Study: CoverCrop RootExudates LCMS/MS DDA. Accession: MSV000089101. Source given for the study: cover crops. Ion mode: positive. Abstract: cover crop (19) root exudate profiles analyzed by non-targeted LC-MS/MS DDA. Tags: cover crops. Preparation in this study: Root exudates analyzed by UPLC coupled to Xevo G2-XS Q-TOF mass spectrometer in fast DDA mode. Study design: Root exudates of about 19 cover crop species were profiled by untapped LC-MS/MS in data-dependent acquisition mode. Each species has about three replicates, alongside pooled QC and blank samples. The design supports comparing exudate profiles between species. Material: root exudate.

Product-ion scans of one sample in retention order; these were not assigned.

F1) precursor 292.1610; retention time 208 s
# Mass | height
100.109 | 16
100.122 | 15
105.071 | 18
107.049 | 100
123.046 | 42
123.052 | 17
123.083 | 15
137.061 | 18
164.103 | 12
164.112 | 32
165.094 | 56
210.095 | 14
210.110 | 16
235.125 | 13

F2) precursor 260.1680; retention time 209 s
# Mass | height
120.080 | 49
122.065 | 70
126.096 | 52
130.085 | 88
143.092 | 67
148.075 | 68
151.998 | 60
152.044 | 78
162.071 | 60
172.116 | 100
172.999 | 48
179.079 | 51
179.089 | 99
244.097 | 58

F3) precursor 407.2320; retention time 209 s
# Mass | height
222.107 | 35
246.122 | 51
263.142 | 36
272.157 | 40
289.164 | 43
294.144 | 75
316.179 | 39
316.190 | 86
319.146 | 44
362.195 | 43
363.184 | 43
364.221 | 55
375.199 | 51
390.214 | 100

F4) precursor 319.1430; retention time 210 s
# Mass | height
91.053 | 38
121.092 | 28
125.064 | 53
129.075 | 32
151.121 | 61
151.898 | 42
209.055 | 36
211.087 | 32
214.117 | 41
220.111 | 56
231.028 | 51
232.096 | 28
238.107 | 100
261.138 | 34

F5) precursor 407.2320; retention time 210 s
# Mass | height
83.051 | 38
122.037 | 57
178.123 | 42
182.085 | 42
239.151 | 38
279.134 | 47
284.980 | 43
325.113 | 47
358.719 | 69
363.171 | 70
365.231 | 39
390.171 | 49
391.176 | 72
407.235 | 100

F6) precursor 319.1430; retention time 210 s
# Mass | height
71.048 | 18
87.118 | 13
121.095 | 14
123.047 | 15
162.057 | 13
168.882 | 19
195.038 | 20
203.168 | 34
219.113 | 14
220.096 | 14
238.107 | 100
255.117 | 29
279.109 | 13
279.121 | 13

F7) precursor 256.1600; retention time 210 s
# Mass | height
93.071 | 11
95.087 | 100
138.094 | 16
139.081 | 4
174.052 | 4
174.063 | 3

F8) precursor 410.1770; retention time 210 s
# Mass | height
145.091 | 58
146.031 | 37
149.022 | 59
159.053 | 49
175.050 | 97
202.908 | 100
233.094 | 49
288.157 | 64
289.154 | 45
295.128 | 54
392.067 | 38
392.158 | 46
392.190 | 49
393.112 | 43

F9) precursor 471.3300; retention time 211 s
# Mass | height
100.119 | 48
114.093 | 77
130.077 | 50
223.144 | 34
230.233 | 28
245.189 | 29
304.053 | 32
309.081 | 44
322.255 | 41
355.216 | 43
358.265 | 44
423.114 | 100
435.344 | 95
453.344 | 89

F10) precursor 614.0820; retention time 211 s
# Mass | height
199.118 | 32
212.025 | 37
212.039 | 60
213.049 | 29
259.099 | 24
356.072 | 56
389.070 | 57
401.695 | 22
452.047 | 100
470.167 | 38
516.104 | 39
534.785 | 32
583.074 | 100
584.091 | 24

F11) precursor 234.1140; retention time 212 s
# Mass | height
107.046 | 5
107.052 | 17
116.051 | 28
117.057 | 6
134.062 | 100
135.010 | 5
135.035 | 6
135.044 | 9
135.058 | 8
152.069 | 13
152.079 | 13
154.128 | 7
188.111 | 6
190.137 | 7

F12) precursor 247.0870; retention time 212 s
# Mass | height
85.029 | 17
85.036 | 14
111.046 | 6
113.020 | 69
113.028 | 100
130.066 | 7
148.043 | 6
149.077 | 10
159.115 | 8
162.107 | 8
165.070 | 15
166.091 | 29
186.140 | 6
213.074 | 10

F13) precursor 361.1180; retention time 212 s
# Mass | height
72.085 | 16
135.092 | 14
185.136 | 18
189.048 | 11
203.101 | 13
217.057 | 21
230.933 | 12
241.100 | 11
261.135 | 100
262.119 | 14
283.079 | 10
292.150 | 11
300.164 | 23
303.161 | 13

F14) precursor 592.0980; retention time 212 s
# Mass | height
97.027 | 10
127.037 | 17
145.047 | 16
170.036 | 8
187.027 | 12
193.006 | 9
202.052 | 76
203.053 | 9
211.009 | 13
220.049 | 21
220.063 | 100
346.094 | 30
430.066 | 31
583.705 | 21

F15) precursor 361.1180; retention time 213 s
# Mass | height
78.096 | 13
124.114 | 11
128.128 | 12
138.060 | 17
187.106 | 17
231.089 | 13
243.122 | 24
250.105 | 10
251.047 | 13
257.138 | 14
261.132 | 100
262.145 | 23
316.131 | 16
344.214 | 17

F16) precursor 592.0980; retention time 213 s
# Mass | height
145.051 | 10
170.022 | 9
192.996 | 19
193.009 | 13
202.049 | 41
202.059 | 45
203.050 | 14
220.060 | 100
220.073 | 25
221.063 | 13
234.030 | 8
346.091 | 15
430.064 | 18
543.767 | 7

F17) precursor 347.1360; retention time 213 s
# Mass | height
117.065 | 38
158.056 | 15
188.150 | 15
199.064 | 15
202.065 | 21
220.103 | 28
231.086 | 100
251.973 | 19
287.122 | 18
290.079 | 29
298.081 | 16
302.130 | 31
302.141 | 18
329.113 | 25

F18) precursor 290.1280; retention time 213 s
# Mass | height
100.945 | 11
109.068 | 9
116.045 | 10
116.053 | 10
118.061 | 8
120.048 | 11
124.115 | 8
144.046 | 100
164.115 | 9
169.081 | 9
169.095 | 15
193.081 | 9
200.115 | 14
208.106 | 15

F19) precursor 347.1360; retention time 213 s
# Mass | height
110.048 | 23
137.062 | 35
146.022 | 29
146.028 | 100
146.038 | 42
171.123 | 24
189.050 | 34
199.108 | 47
217.007 | 26
220.077 | 29
231.079 | 33
231.089 | 34
271.122 | 36
281.159 | 74

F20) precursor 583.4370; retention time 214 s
# Mass | height
114.099 | 33
300.210 | 33
331.125 | 42
348.021 | 36
416.113 | 55
453.166 | 44
453.208 | 54
454.340 | 100
463.203 | 52
480.028 | 35
550.196 | 96
552.792 | 36
565.137 | 56
567.636 | 36

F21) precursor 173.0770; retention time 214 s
# Mass | height
117.058 | 100
127.057 | 14
128.053 | 52
129.047 | 13
129.057 | 18
130.065 | 35
132.079 | 19
145.078 | 95
146.104 | 34
155.056 | 14
155.064 | 46
157.076 | 32
158.074 | 28
158.093 | 47

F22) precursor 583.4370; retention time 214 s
# Mass | height
120.083 | 42
188.044 | 100
244.206 | 34
278.178 | 38
340.050 | 33
390.089 | 38
409.231 | 35
425.184 | 61
435.336 | 44
437.130 | 63
473.274 | 49
563.116 | 35
565.449 | 53
580.270 | 36

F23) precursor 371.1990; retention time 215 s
# Mass | height
89.058 | 31
99.017 | 11
114.090 | 67
114.101 | 11
132.105 | 13
133.086 | 31
179.064 | 8
182.161 | 14
210.150 | 100
227.178 | 7
228.156 | 57
228.167 | 62
245.193 | 7
245.208 | 8

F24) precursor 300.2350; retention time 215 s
# Mass | height
93.069 | 11
100.109 | 76
100.116 | 100
117.137 | 11
121.101 | 22
123.086 | 15
138.135 | 48
138.141 | 13
142.124 | 12
166.124 | 43
166.135 | 13
180.077 | 9
265.229 | 57
268.086 | 19

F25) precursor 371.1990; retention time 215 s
# Mass | height
89.060 | 24
89.068 | 4
111.041 | 5
114.091 | 82
128.069 | 11
132.107 | 7
133.089 | 5
140.081 | 7
182.155 | 14
210.150 | 24
210.162 | 7
227.178 | 6
228.162 | 100
245.190 | 9

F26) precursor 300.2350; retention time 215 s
# Mass | height
93.069 | 8
100.113 | 100
121.104 | 8
138.127 | 19
138.136 | 7
139.109 | 7
166.120 | 10
166.129 | 15
265.214 | 8
265.226 | 10
265.237 | 11
266.214 | 6
282.210 | 6
283.249 | 12

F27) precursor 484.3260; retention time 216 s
# Mass | height
114.092 | 87
114.098 | 18
210.149 | 10
227.176 | 100
227.186 | 26
228.181 | 11
241.157 | 39
244.204 | 25
340.263 | 49
341.275 | 12
354.226 | 10
354.238 | 16
354.252 | 14
357.284 | 11

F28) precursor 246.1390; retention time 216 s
# Mass | height
91.058 | 15
93.071 | 20
95.092 | 18
105.070 | 33
107.095 | 17
109.103 | 39
113.022 | 19
113.031 | 24
118.060 | 14
119.092 | 23
133.104 | 27
137.098 | 17
154.113 | 29
154.123 | 100

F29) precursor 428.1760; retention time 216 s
# Mass | height
100.118 | 8
104.108 | 47
112.122 | 10
160.115 | 10
172.103 | 11
181.102 | 8
184.073 | 100
184.085 | 26
198.053 | 10
218.076 | 12
227.138 | 16
245.146 | 15
410.200 | 10
428.175 | 18

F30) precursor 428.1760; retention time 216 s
# Mass | height
104.106 | 17
168.151 | 7
170.121 | 6
184.076 | 100
293.115 | 6
306.149 | 9
347.194 | 8
370.997 | 11
387.111 | 6
391.211 | 6
392.248 | 10
397.105 | 10
410.188 | 10
410.208 | 13

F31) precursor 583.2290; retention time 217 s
# Mass | height
195.121 | 36
224.126 | 33
305.157 | 39
353.042 | 36
363.404 | 45
399.119 | 62
426.225 | 35
453.369 | 36
458.145 | 37
470.375 | 88
484.342 | 100
491.196 | 52
567.428 | 60
573.807 | 74

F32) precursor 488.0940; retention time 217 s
# Mass | height
162.014 | 18
167.042 | 10
177.129 | 8
210.121 | 17
216.076 | 9
220.092 | 9
225.107 | 15
229.085 | 14
281.121 | 9
306.057 | 100
306.074 | 63
313.887 | 10
327.223 | 8
330.188 | 10

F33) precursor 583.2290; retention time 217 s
# Mass | height
147.118 | 46
226.076 | 46
254.157 | 37
270.027 | 40
354.229 | 53
357.293 | 100
386.114 | 37
398.023 | 38
442.973 | 47
484.363 | 65
565.454 | 51
566.160 | 70
567.580 | 37
583.228 | 81

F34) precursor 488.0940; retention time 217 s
# Mass | height
115.013 | 14
120.081 | 8
205.048 | 10
210.084 | 8
210.110 | 22
210.118 | 16
263.137 | 7
306.059 | 100
306.081 | 10
307.060 | 25
312.061 | 9
332.118 | 7
365.152 | 7
460.135 | 9

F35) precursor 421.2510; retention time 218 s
# Mass | height
120.081 | 53
152.017 | 26
209.073 | 33
210.105 | 57
225.098 | 31
255.058 | 32
259.120 | 55
293.175 | 27
319.139 | 44
363.154 | 100
363.171 | 92
363.186 | 28
378.170 | 25
421.246 | 47

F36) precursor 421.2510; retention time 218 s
# Mass | height
120.085 | 10
166.050 | 20
216.058 | 9
293.156 | 9
305.162 | 23
345.154 | 10
363.163 | 100
363.195 | 13
364.161 | 37
375.243 | 22
394.244 | 19
404.094 | 11
404.197 | 17
421.255 | 20

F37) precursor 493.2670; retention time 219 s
# Mass | height
122.027 | 42
127.041 | 15
140.033 | 100
246.122 | 28
266.065 | 19
266.077 | 53
280.162 | 22
297.160 | 14
309.149 | 14
310.113 | 15
349.111 | 15
379.273 | 19
422.130 | 16
475.110 | 17

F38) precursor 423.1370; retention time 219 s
# Mass | height
122.031 | 42
170.121 | 45
173.096 | 100
174.148 | 52
205.173 | 46
228.033 | 41
233.079 | 84
261.183 | 48
273.137 | 89
298.152 | 42
365.158 | 52
381.186 | 42
405.090 | 44
406.165 | 42

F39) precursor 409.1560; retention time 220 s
# Mass | height
125.087 | 54
144.073 | 36
197.092 | 47
205.133 | 36
216.064 | 35
233.081 | 100
246.006 | 60
248.108 | 40
275.211 | 80
309.108 | 37
326.010 | 41
365.152 | 40
391.198 | 38
409.154 | 36

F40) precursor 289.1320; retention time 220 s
# Mass | height
74.057 | 36
109.080 | 56
114.091 | 49
123.039 | 36
132.052 | 100
140.969 | 36
148.069 | 76
156.015 | 44
178.085 | 67
196.117 | 87
225.040 | 37
253.064 | 41
272.186 | 56
289.130 | 61

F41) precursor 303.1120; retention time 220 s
# Mass | height
70.067 | 39
88.957 | 32
95.060 | 100
98.975 | 32
113.998 | 28
171.084 | 31
191.156 | 32
200.980 | 28
239.117 | 26
243.116 | 52
245.139 | 71
245.149 | 45
264.065 | 41
303.115 | 32

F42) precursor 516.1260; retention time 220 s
# Mass | height
162.017 | 25
232.078 | 4
234.040 | 3
262.067 | 5
264.044 | 4
267.093 | 4
306.061 | 100
307.064 | 8
395.131 | 3
485.137 | 18
486.132 | 19
513.330 | 4

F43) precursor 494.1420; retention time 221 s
# Mass | height
94.031 | 21
97.027 | 9
122.023 | 100
127.039 | 33
135.082 | 17
140.032 | 74
140.040 | 48
141.034 | 14
161.060 | 10
266.063 | 21
266.074 | 66
267.069 | 12
376.117 | 8
380.275 | 10

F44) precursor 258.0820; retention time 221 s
# Mass | height
108.047 | 9
109.055 | 11
135.081 | 100
136.085 | 9
137.046 | 8
145.063 | 8
169.123 | 9
212.103 | 9
212.110 | 25
222.095 | 12
225.074 | 10
225.084 | 18
240.102 | 24
241.101 | 7

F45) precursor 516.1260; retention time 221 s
# Mass | height
118.097 | 11
162.016 | 29
204.029 | 9
216.066 | 9
217.040 | 13
256.220 | 8
306.063 | 100
307.062 | 12
320.077 | 10
411.192 | 9
485.117 | 9
485.136 | 29
486.139 | 10
487.142 | 8

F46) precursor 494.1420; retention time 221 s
# Mass | height
99.050 | 10
122.023 | 87
122.035 | 12
127.033 | 10
127.044 | 17
140.035 | 100
141.061 | 15
266.069 | 11
292.224 | 22
330.906 | 14
380.270 | 12
396.729 | 11
450.238 | 10
451.125 | 20

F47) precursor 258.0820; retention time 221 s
# Mass | height
108.045 | 7
131.983 | 7
135.081 | 100
136.085 | 8
148.003 | 7
153.067 | 10
158.074 | 7
177.062 | 7
212.105 | 17
212.117 | 12
213.110 | 12
214.083 | 8
225.098 | 8
240.110 | 24

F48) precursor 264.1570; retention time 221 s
# Mass | height
91.055 | 100
92.059 | 7
104.052 | 10
121.063 | 10
132.046 | 52
133.026 | 12
148.077 | 9
149.024 | 9
164.069 | 13
164.115 | 8
165.042 | 6
172.135 | 37
173.149 | 6
201.113 | 6

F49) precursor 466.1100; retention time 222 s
# Mass | height
94.029 | 6
97.028 | 8
100.122 | 5
109.030 | 14
122.023 | 100
127.038 | 10
140.036 | 69
183.066 | 4
263.038 | 4
266.068 | 8
288.041 | 4
335.154 | 4
337.160 | 5
449.163 | 5

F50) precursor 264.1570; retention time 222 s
# Mass | height
81.072 | 20
91.056 | 100
129.035 | 10
132.045 | 81
136.067 | 9
151.933 | 12
153.112 | 15
164.072 | 20
165.061 | 9
165.099 | 10
172.132 | 18
188.086 | 12
199.031 | 11
202.129 | 9

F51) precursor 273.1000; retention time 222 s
# Mass | height
109.102 | 34
120.031 | 59
132.997 | 38
134.065 | 50
137.113 | 52
151.059 | 42
155.094 | 45
167.060 | 38
175.042 | 43
175.084 | 53
190.049 | 34
192.102 | 100
229.161 | 49
255.149 | 49

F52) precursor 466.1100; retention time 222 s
# Mass | height
94.029 | 10
97.032 | 12
122.025 | 100
123.055 | 8
127.041 | 14
129.066 | 13
140.034 | 91
210.145 | 15
223.148 | 13
235.074 | 16
244.152 | 9
337.218 | 9
340.142 | 11
363.214 | 10

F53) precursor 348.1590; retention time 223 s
# Mass | height
127.074 | 92
157.071 | 49
160.086 | 39
165.045 | 43
165.089 | 43
174.073 | 100
178.098 | 54
186.100 | 37
203.130 | 47
204.977 | 39
266.061 | 45
267.139 | 68
304.120 | 38
326.949 | 45

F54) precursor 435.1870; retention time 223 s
# Mass | height
101.076 | 5
146.063 | 6
172.141 | 4
189.113 | 7
208.064 | 5
209.025 | 6
258.144 | 9
265.082 | 7
273.161 | 100
274.167 | 12
305.168 | 4
377.154 | 4
400.156 | 4
435.183 | 25

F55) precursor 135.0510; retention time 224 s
# Mass | height
77.035 | 15
77.043 | 34
79.052 | 5
79.057 | 7
91.054 | 7
92.052 | 6
93.057 | 6
93.064 | 6
105.073 | 5
107.052 | 100
108.050 | 10
115.052 | 13
119.056 | 8
121.090 | 7

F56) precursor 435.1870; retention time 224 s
# Mass | height
172.145 | 17
180.123 | 26
198.124 | 14
212.019 | 19
219.084 | 12
223.146 | 13
244.106 | 14
258.139 | 29
265.079 | 13
265.098 | 13
273.163 | 100
274.168 | 31
315.193 | 31
336.960 | 21

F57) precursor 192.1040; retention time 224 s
# Mass | height
91.055 | 17
103.044 | 9
104.033 | 9
110.063 | 85
115.005 | 13
118.070 | 12
128.051 | 11
149.025 | 18
149.034 | 12
151.059 | 11
159.030 | 24
165.071 | 14
174.054 | 26
177.046 | 100

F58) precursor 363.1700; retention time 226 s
# Mass | height
112.112 | 56
120.084 | 100
135.084 | 65
137.062 | 53
163.029 | 78
164.038 | 62
182.087 | 51
209.085 | 86
213.200 | 48
218.120 | 83
226.116 | 51
234.083 | 65
276.243 | 64
317.867 | 62

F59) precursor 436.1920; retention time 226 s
# Mass | height
104.110 | 12
171.046 | 14
172.142 | 18
176.103 | 28
176.114 | 100
177.106 | 14
206.973 | 17
224.108 | 12
244.094 | 63
265.087 | 27
275.117 | 23
280.166 | 23
322.142 | 20
322.153 | 29

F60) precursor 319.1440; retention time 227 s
# Mass | height
71.048 | 24
81.968 | 31
107.048 | 20
146.097 | 34
174.060 | 25
175.077 | 22
185.101 | 47
189.867 | 27
213.092 | 36
220.097 | 100
226.055 | 21
238.108 | 27
238.144 | 90
258.185 | 23
